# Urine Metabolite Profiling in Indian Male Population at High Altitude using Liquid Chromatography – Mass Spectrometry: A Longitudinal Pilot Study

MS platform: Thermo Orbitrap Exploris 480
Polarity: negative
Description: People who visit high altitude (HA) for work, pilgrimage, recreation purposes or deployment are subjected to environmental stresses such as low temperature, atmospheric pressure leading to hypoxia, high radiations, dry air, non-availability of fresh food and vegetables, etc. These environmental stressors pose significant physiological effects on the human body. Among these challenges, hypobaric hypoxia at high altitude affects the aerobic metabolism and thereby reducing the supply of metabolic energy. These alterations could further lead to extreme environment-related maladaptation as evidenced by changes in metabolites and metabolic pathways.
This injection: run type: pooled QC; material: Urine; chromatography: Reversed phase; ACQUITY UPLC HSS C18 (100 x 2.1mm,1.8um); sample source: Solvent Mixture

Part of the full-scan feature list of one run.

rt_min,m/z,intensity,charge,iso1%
7.70,236.025,5.0e6,-,-
7.70,364.178,4.9e6,-,-
7.70,493.242,4.5e6,-,-
7.70,771.415,4.4e6,1,47
7.70,381.154,4.2e6,-,-
7.70,229.035,3.9e6,-,-
7.70,759.414,3.5e6,-,-
7.70,783.379,2.6e6,-,-
7.70,449.193,2.1e6,-,-
7.70,393.154,2.0e6,-,-
7.70,519.316,1.9e6,-,-
7.70,706.263,1.9e6,-,-
7.70,299.149,1.9e6,-,-
7.70,715.389,1.7e6,-,-
7.72,229.144,9.4e6,-,-
7.72,807.415,7.5e6,-,-
7.72,365.195,6.0e6,1,24
7.72,467.263,5.0e6,-,-
7.72,376.178,4.1e6,-,-
7.72,611.378,4.1e6,1,47
7.72,515.284,3.7e6,-,-
7.72,785.394,3.0e6,-,-
7.72,499.289,2.9e6,-,-
7.72,240.160,1.9e6,-,-
7.73,447.222,8.3e6,1,22
7.73,314.196,3.7e6,-,-
7.73,185.117,3.2e6,-,-
7.73,787.388,2.9e6,-,-
7.73,751.388,2.8e6,-,-
7.73,467.227,2.7e6,-,-
7.73,429.167,2.6e6,-,-
7.73,765.368,2.5e6,-,-
7.73,277.143,2.5e6,-,-
7.73,739.389,2.3e6,-,-
7.73,133.050,1.9e6,-,-
7.75,119.035,8.1e6,-,-
7.75,297.170,7.9e6,1,19
7.75,369.190,7.8e6,1,17
7.75,273.170,6.5e6,-,-
7.75,367.211,6.5e6,1,27
7.75,332.153,6.4e6,-,-
7.75,327.126,4.8e6,-,-
7.75,433.279,4.0e6,1,19
7.75,193.815,3.6e6,-,-
7.75,356.152,3.1e6,-,-
7.75,483.222,2.5e6,-,-
7.75,195.138,2.0e6,-,-
7.77,373.131,1.3e7,1,19
7.77,464.971,7.3e6,-,-
7.77,367.175,7.1e6,1,18
7.77,469.225,6.7e6,1,29
7.77,162.022,6.7e6,-,-
7.77,462.974,6.4e6,-,-
7.77,345.154,6.2e6,-,-
7.77,433.243,4.7e6,-,-
7.77,396.183,4.6e6,-,-
7.77,169.123,2.4e6,-,-
7.77,497.237,2.3e6,-,-
7.77,327.217,2.2e6,-,-
7.77,393.168,1.8e6,-,-
7.77,326.196,1.7e6,-,-
7.77,395.115,1.6e6,-,-
7.78,253.144,6.9e6,-,-
7.78,371.242,4.9e6,1,17
7.78,1018.537,3.3e6,-,-
7.78,167.107,2.7e6,-,-
7.78,351.216,2.5e6,-,-
7.78,501.233,2.3e6,-,-
7.78,340.212,2.2e6,-,-
7.80,263.058,9.7e6,1,10
7.80,299.185,5.8e6,-,-
7.80,211.097,4.7e6,-,-
7.80,355.211,2.8e6,-,-
7.80,135.030,2.2e6,-,-
7.82,407.279,1.3e7,-,-
7.82,459.222,1.3e7,1,22
7.82,183.138,1.2e7,1,11
7.82,445.243,1.2e7,1,25
7.82,395.170,1.0e7,1,20
7.82,457.189,9.1e6,-,-
7.82,453.284,7.5e6,1,32
7.82,443.255,7.2e6,-,-
7.82,415.214,5.8e6,1,17
7.82,380.189,4.1e6,-,-
7.82,381.190,3.1e6,-,-
7.82,379.211,2.5e6,-,-
7.82,431.263,2.0e6,-,-
7.82,377.105,1.7e6,-,-
7.84,193.086,1.0e7,-,-
7.84,359.170,9.4e6,1,22
7.84,493.279,5.9e6,1,32
7.84,471.222,5.4e6,-,-
7.84,469.242,5.3e6,-,-
7.84,309.170,5.0e6,1,22
7.84,313.147,4.4e6,1,21
7.84,369.227,4.0e6,1,30
7.84,385.131,2.3e6,-,-
7.84,441.284,2.3e6,-,-
7.84,550.244,2.2e6,1,44
7.84,411.237,2.0e6,-,-
7.85,311.185,1.2e7,1,20
7.85,241.144,1.0e7,1,15
7.85,183.102,4.7e6,-,-
7.85,437.053,3.6e6,1,22
7.85,313.201,3.1e6,-,-
7.85,397.258,2.8e6,1,39
7.85,265.143,2.6e6,-,-
7.85,501.223,2.4e6,-,-
7.87,311.095,1.0e7,1,19
7.87,300.181,4.5e6,-,-
7.87,197.154,3.8e6,-,-
7.87,531.280,3.4e6,1,27
7.87,265.107,3.2e6,-,-
7.87,457.243,3.1e6,1,29
7.87,335.185,2.9e6,-,-
7.89,495.258,1.2e7,1,32
7.89,441.211,1.2e7,-,-
7.89,252.160,1.0e7,-,-
7.89,453.211,8.9e6,1,27
7.89,347.170,5.7e6,-,-
7.89,448.305,4.0e6,-,-
7.89,337.201,3.4e6,-,-
7.89,348.126,2.2e6,-,-
7.89,326.142,1.9e6,-,-
7.89,211.133,1.7e6,-,-
7.90,243.159,1.1e7,1,13
7.90,209.154,5.1e6,1,16
7.90,459.258,2.7e6,1,30
7.90,267.159,2.4e6,-,-
7.90,253.107,2.1e6,-,-
7.92,224.061,8.3e6,-,-
7.92,431.182,6.8e6,1,25
7.92,323.022,5.1e6,-,-
7.92,755.420,3.9e6,1,35
7.92,259.190,3.7e6,-,-
7.92,743.420,3.0e6,1,37
7.92,767.419,2.8e6,1,40
7.92,393.227,2.3e6,-,-
7.92,463.193,2.3e6,-,-
7.92,453.165,2.1e6,-,-
7.92,383.243,1.6e6,-,-
7.94,271.154,1.3e7,1,13
7.94,177.055,8.9e6,-,-
7.94,383.206,5.2e6,-,-
7.94,237.032,4.4e6,-,-
7.94,809.430,4.1e6,1,43
7.94,151.061,2.1e6,-,-
7.94,439.268,2.0e6,1,38
7.94,361.185,1.9e6,-,-
7.94,303.144,1.6e6,-,-
7.95,162.838,1.2e7,-,-
7.95,254.175,1.2e7,1,13
7.95,368.206,2.4e6,-,-
7.95,382.132,2.2e6,-,-
7.95,293.178,1.9e6,-,-
7.95,103.040,1.7e6,-,-
7.97,238.077,3.4e6,-,-
7.97,453.175,2.6e6,-,-
7.97,611.378,2.5e6,-,-
7.97,341.141,2.3e6,-,-
7.97,224.563,1.9e6,-,-
7.99,473.274,7.7e6,1,20
7.99,285.206,4.2e6,-,-
7.99,385.185,2.9e6,1,26
7.99,358.168,2.7e6,-,-
7.99,423.274,2.2e6,1,30
7.99,281.138,1.8e6,-,-
8.00,373.222,1.1e7,-,-
8.00,373.185,7.0e6,1,20
8.00,541.011,2.8e6,-,-
8.00,414.149,2.6e6,-,-
8.00,539.014,2.4e6,-,-
8.00,381.227,1.9e6,-,-
8.02,255.159,7.5e6,-,-
8.02,447.258,4.6e6,1,29
8.02,748.353,3.0e6,-,-
8.02,313.165,2.4e6,-,-
8.04,236.105,1.3e7,-,-
8.04,221.154,8.9e6,-,-
8.04,112.985,8.5e6,-,-
8.04,329.151,7.8e6,-,-
8.04,183.138,3.6e6,-,-
8.04,198.808,3.0e6,-,-
8.04,232.058,2.3e6,-,-
8.04,454.016,1.9e6,-,-
8.04,456.013,1.7e6,-,-
8.05,397.185,1.5e7,1,25
8.05,162.838,1.4e7,-,-
8.05,471.240,1.2e7,1,24
8.05,341.196,4.2e6,-,-
8.05,663.355,3.1e6,-,-
8.07,465.248,5.1e6,-,-
8.07,409.185,4.7e6,1,28
8.07,739.353,2.9e6,1,38
8.07,350.196,2.0e6,-,-
8.07,605.331,1.8e6,-,-
8.09,362.225,2.6e6,-,-
8.09,374.225,2.2e6,-,-
8.09,326.196,1.7e6,-,-
8.10,223.133,1.0e7,-,-
8.10,119.035,7.7e6,-,-
8.10,399.201,5.1e6,1,24
8.10,767.402,4.1e6,1,36
8.10,427.964,3.5e6,-,-
8.10,429.961,3.4e6,-,-
8.10,327.180,2.9e6,-,-
8.10,311.222,2.3e6,-,-
8.10,493.279,2.3e6,-,-
8.10,325.081,2.2e6,-,-
8.10,223.169,1.8e6,-,-
8.12,257.175,1.1e7,1,14
8.12,313.110,1.1e7,1,16
8.12,333.206,9.0e6,-,-
8.12,385.222,6.6e6,1,30
8.12,433.198,4.0e6,1,29
8.12,591.352,4.0e6,1,34
8.12,343.211,2.2e6,-,-
8.12,795.451,1.9e6,1,60
8.12,405.248,1.7e6,-,-
8.14,283.190,2.5e6,-,-
8.14,417.248,2.3e6,-,-
8.14,281.175,2.0e6,-,-
8.14,247.133,1.7e6,-,-
8.15,273.170,5.0e6,1,14
8.15,327.162,2.4e6,1,21
8.15,229.144,1.8e6,-,-
8.15,427.214,1.6e6,1,22
8.17,503.284,2.5e6,1,34
8.17,269.175,2.3e6,1,12
8.19,361.222,1.4e7,-,-
8.19,201.801,1.3e7,-,-
8.19,164.835,7.4e6,-,-
8.19,168.989,3.4e6,-,-
8.19,309.170,2.0e6,-,-
8.21,380.189,1.1e7,1,20
8.21,162.022,1.0e7,1,5
8.21,112.985,7.3e6,-,-
8.21,210.076,3.6e6,-,-
8.21,293.179,1.8e6,-,-
8.22,239.128,2.7e6,-,-
8.22,195.138,2.1e6,-,-
8.22,425.289,1.8e6,1,34
8.24,126.031,3.3e6,-,-
8.24,198.808,3.2e6,-,-
8.24,399.237,2.8e6,1,25
8.26,401.126,3.3e6,1,18
8.27,128.035,4.9e6,-,-
8.27,384.184,2.2e6,-,-
8.29,387.237,3.0e6,1,23
8.31,193.815,5.6e6,-,-
8.31,196.811,2.3e6,-,-
8.32,352.212,1.9e6,-,-
8.34,375.237,6.3e6,1,20
8.34,313.237,5.5e6,1,19
8.36,471.240,8.8e6,1,26
8.37,411.237,1.9e6,1,25
8.37,283.190,1.8e6,1,20
8.41,461.238,4.2e6,1,28
8.41,410.199,3.3e6,-,-
8.42,447.237,9.4e6,1,29
8.42,164.835,8.8e6,-,-
8.44,512.267,1.4e7,1,34
8.46,173.081,2.6e6,-,-
8.46,397.204,1.6e6,1,30
8.47,193.815,6.1e6,-,-
8.47,311.168,3.1e6,-,-
8.47,158.846,2.1e6,-,-
8.47,430.295,1.9e6,-,-
8.47,144.066,1.9e6,-,-
8.52,164.835,9.0e6,-,-
8.52,187.097,4.9e6,-,-
8.52,134.061,2.6e6,-,-
8.54,389.253,2.9e6,1,26
8.54,196.811,2.6e6,-,-
8.59,128.035,5.7e6,-,-
8.59,112.986,5.4e6,-,-
8.59,507.211,5.2e6,1,33
8.59,517.240,4.1e6,1,32
8.59,173.081,3.0e6,-,-
8.59,921.495,2.4e6,-,-
8.60,201.112,4.2e6,-,-
8.60,126.031,3.1e6,-,-
8.62,168.989,3.9e6,-,-
8.64,201.801,1.4e7,-,-
8.64,164.835,9.5e6,-,-
8.64,134.061,2.8e6,-,-
8.65,119.035,8.4e6,-,-
8.70,199.097,2.7e6,-,-
8.73,126.031,2.8e6,-,-
8.73,159.066,2.6e6,1,15
8.75,187.097,5.5e6,-,-
8.75,151.061,2.2e6,-,-
8.77,134.061,2.9e6,-,-
8.78,164.835,8.6e6,-,-
8.86,112.985,4.9e6,-,-
8.88,198.808,4.4e6,-,-
8.88,173.081,2.9e6,-,-
8.88,133.050,1.9e6,-,-
8.90,126.031,2.9e6,-,-
8.90,159.066,2.8e6,-,-
8.95,164.835,9.7e6,-,-
8.95,197.811,1.9e6,-,-
8.96,168.989,3.8e6,-,-
8.98,126.031,2.6e6,1,9
8.98,200.805,1.9e6,-,-
9.01,119.035,8.5e6,-,-
9.03,802.558,2.3e6,1,56
9.06,193.815,7.5e6,-,-
9.07,159.066,2.7e6,-,-
9.09,164.835,8.7e6,-,-
9.09,158.846,2.2e6,-,-
9.11,128.035,5.0e6,-,-
9.12,250.144,3.2e6,-,-
9.12,199.097,2.3e6,-,-
9.14,854.588,1.1e7,-,-
9.17,164.835,9.5e6,-,-
9.17,119.035,8.7e6,-,-
9.17,196.811,3.2e6,-,-
9.17,134.061,3.0e6,-,-
9.17,179.840,1.7e6,-,-
9.22,168.989,4.5e6,-,-
9.24,128.035,4.6e6,-,-
9.24,173.081,2.5e6,-,-
9.24,151.061,1.9e6,-,-
9.25,855.592,5.2e6,-,-
9.29,159.066,3.0e6,-,-
9.30,134.061,2.7e6,-,-
9.32,181.837,1.8e6,-,-
9.33,164.835,9.5e6,-,-
9.33,173.081,2.7e6,-,-
9.35,193.815,7.7e6,-,-
9.35,844.560,6.7e6,1,51
9.35,158.846,2.4e6,-,-
9.37,187.097,4.1e6,-,-
9.37,133.050,2.3e6,-,-
9.37,144.066,1.9e6,1,10
9.38,134.061,3.2e6,-,-
9.40,168.989,5.4e6,-,-
9.42,112.985,5.8e6,-,-
9.46,193.815,9.3e6,-,-
9.46,196.811,3.3e6,-,-
9.46,199.807,1.6e6,-,-
9.48,173.081,2.8e6,-,-
9.48,151.061,2.0e6,-,-
9.50,164.835,9.2e6,-,-
9.50,128.035,6.4e6,-,-
9.50,201.112,3.5e6,-,-
9.50,159.066,3.1e6,-,-
9.51,134.061,3.3e6,1,12
9.51,158.846,2.2e6,-,-
9.54,257.818,3.8e6,-,-
9.54,151.061,2.1e6,-,-
9.56,132.867,2.1e6,-,-
9.58,164.835,8.7e6,-,-
9.58,112.985,4.6e6,-,-
9.58,414.084,3.3e6,-,-
9.58,159.066,2.8e6,-,-
9.59,179.054,4.7e6,-,-
9.59,187.097,4.0e6,-,-
9.61,126.031,2.4e6,-,-
9.61,133.050,1.9e6,-,-
9.63,119.035,9.8e6,-,-
9.63,157.050,1.7e6,-,-
9.66,219.845,1.7e6,-,-
9.69,112.985,4.8e6,-,-
9.69,205.839,2.4e6,-,-
9.72,408.049,3.9e6,-,-
9.72,416.081,2.1e6,1,18
9.74,404.055,1.2e7,1,14
9.74,255.821,3.8e6,-,-
9.77,134.894,4.1e6,-,-
9.77,159.066,2.4e6,-,-
9.77,100.933,2.1e6,-,-
9.79,195.807,3.3e6,-,-
9.85,164.839,3.0e6,-,-
9.87,164.835,1.1e7,1,3
9.87,168.989,6.6e6,-,-
9.87,196.811,6.0e6,1,18
9.87,325.183,5.8e6,1,23
9.87,187.006,5.2e6,-,-
9.87,494.103,4.4e6,1,19
9.87,429.193,4.2e6,-,-
9.87,265.147,4.1e6,1,16
9.87,454.133,3.8e6,-,-
9.87,365.245,3.8e6,-,-
9.87,158.846,3.6e6,-,-
9.87,167.836,2.6e6,-,-
9.87,169.833,1.9e6,-,-
9.87,161.842,1.8e6,-,-
9.87,172.991,1.7e6,-,-
9.87,226.389,1.6e6,-,-
9.89,134.864,2.4e6,-,-
9.89,456.130,1.9e6,1,32
9.90,134.894,9.6e6,-,-
9.92,119.035,6.7e6,-,-
9.93,193.815,8.9e6,-,-
9.93,212.978,4.1e6,-,-
9.93,207.836,2.4e6,-,-
9.95,153.868,6.6e6,-,-
9.97,408.049,2.7e6,1,19
